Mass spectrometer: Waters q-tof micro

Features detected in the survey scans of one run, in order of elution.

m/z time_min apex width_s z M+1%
636.554 5.58 1.8e3 3 1 58
736.564 5.58 1.7e3 2 - -
938.657 5.58 1.7e3 2 - -
816.568 5.58 1.6e3 3 - -
914.660 5.58 1.6e3 5 - -
854.665 5.59 5.9e3 6 1 58
606.524 5.59 4.4e3 2 1 38
313.273 5.59 2.6e3 4 - -
668.533 5.59 2.4e3 1 - -
942.688 5.59 2.0e3 2 - -
838.618 5.59 1.9e3 2 - -
721.497 5.59 1.8e3 3 1 74
786.603 5.59 4.9e3 3 - -
626.607 5.59 4.8e3 1 - -
769.587 5.59 4.3e3 4 - -
847.622 5.59 1.8e3 1 - -
627.602 5.59 1.8e3 1 - -
645.487 5.59 1.6e3 3 - -
840.575 5.59 3.7e3 7 1 56
759.226 5.59 2.0e3 2 1 66
942.717 5.59 1.8e3 2 - -
873.654 5.60 2.7e3 3 - -
758.224 5.60 2.5e3 2 - -
693.527 5.60 1.7e3 1 1 60
820.598 5.60 2.8e3 3 - -
721.503 5.60 2.4e3 2 1 57
756.563 5.60 2.3e3 2 - -
811.607 5.60 1.8e3 1 - -
808.665 5.61 1.7e3 2 - -
872.651 5.61 4.9e3 3 - -
668.596 5.61 2.5e3 2 1 40
763.595 5.61 1.7e3 3 - -
684.572 5.61 1.3e3 3 1 51
892.679 5.61 8.0e3 9 1 61
668.515 5.61 3.0e3 1 - -
620.601 5.61 1.8e3 3 - -
846.633 5.62 9.3e3 3 1 59
780.575 5.62 3.1e3 1 - -
652.535 5.62 2.5e3 2 - -
628.604 5.62 1.7e3 3 - -
820.581 5.62 1.5e3 2 1 67
812.595 5.62 1.1e4 5 1 52
862.607 5.62 3.5e3 2 - -
768.563 5.62 3.5e3 2 - -
865.609 5.62 2.8e3 5 - -
832.689 5.62 2.6e3 5 - -
646.602 5.62 1.4e3 1 - -
629.551 5.62 6.5e3 2 1 39
747.565 5.62 4.1e3 2 - -
914.646 5.62 2.0e3 2 1 43
790.637 5.62 1.6e3 4 - -
651.532 5.63 4.3e3 2 - -
655.583 5.63 2.1e3 3 - -
821.637 5.63 1.7e3 2 - -
628.373 5.63 1.6e3 3 1 44
799.649 5.63 6.8e3 2 - -
864.609 5.63 5.0e3 5 - -
813.667 5.63 4.9e3 1 - -
890.661 5.63 2.9e3 2 1 67
614.588 5.63 2.8e3 3 1 39
814.688 5.63 1.5e3 2 - -
812.653 5.63 6.6e3 3 - -
789.606 5.63 3.6e3 1 - -
551.375 5.63 2.4e3 5 2 71
735.577 5.63 2.1e3 3 - -
805.594 5.63 1.6e3 2 - -
654.580 5.64 1.9e3 4 - -
794.613 5.64 1.9e3 2 - -
807.675 5.64 2.3e3 3 - -
632.598 5.64 1.5e3 3 - -
748.912 5.64 2.0e3 1 - -
888.650 5.64 1.6e3 4 - -
758.575 5.64 1.5e3 2 - -
1157.415 5.64 1.4e3 2 2 150
184.074 5.65 3.5e3 4 - -
854.570 5.65 2.2e3 3 - -
1144.410 5.65 2.1e3 2 2 142
906.580 5.65 2.0e3 3 - -
625.521 5.65 1.5e3 2 - -
794.639 5.65 4.9e3 2 - -
806.674 5.65 4.8e3 3 - -
836.622 5.65 1.8e3 2 - -
830.677 5.65 1.5e3 1 - -
866.663 5.66 9.8e3 5 1 56
814.608 5.66 2.9e3 3 1 32
580.572 5.66 1.6e3 2 - -
833.682 5.66 1.6e3 2 - -
562.557 5.67 4.8e3 2 1 39
840.572 5.67 2.0e3 9 - -
828.594 5.67 1.8e3 2 - -
820.624 5.67 1.5e3 2 - -
663.458 5.67 7.2e3 1 - -
602.540 5.67 2.1e3 2 - -
602.564 5.67 1.8e3 2 - -
880.675 5.67 1.6e3 6 - -
789.614 5.67 2.5e3 4 - -
784.602 5.67 1.5e3 2 - -
646.606 5.67 1.5e3 2 - -
721.505 5.68 2.5e3 6 1 55
722.518 5.68 1.6e3 3 - -
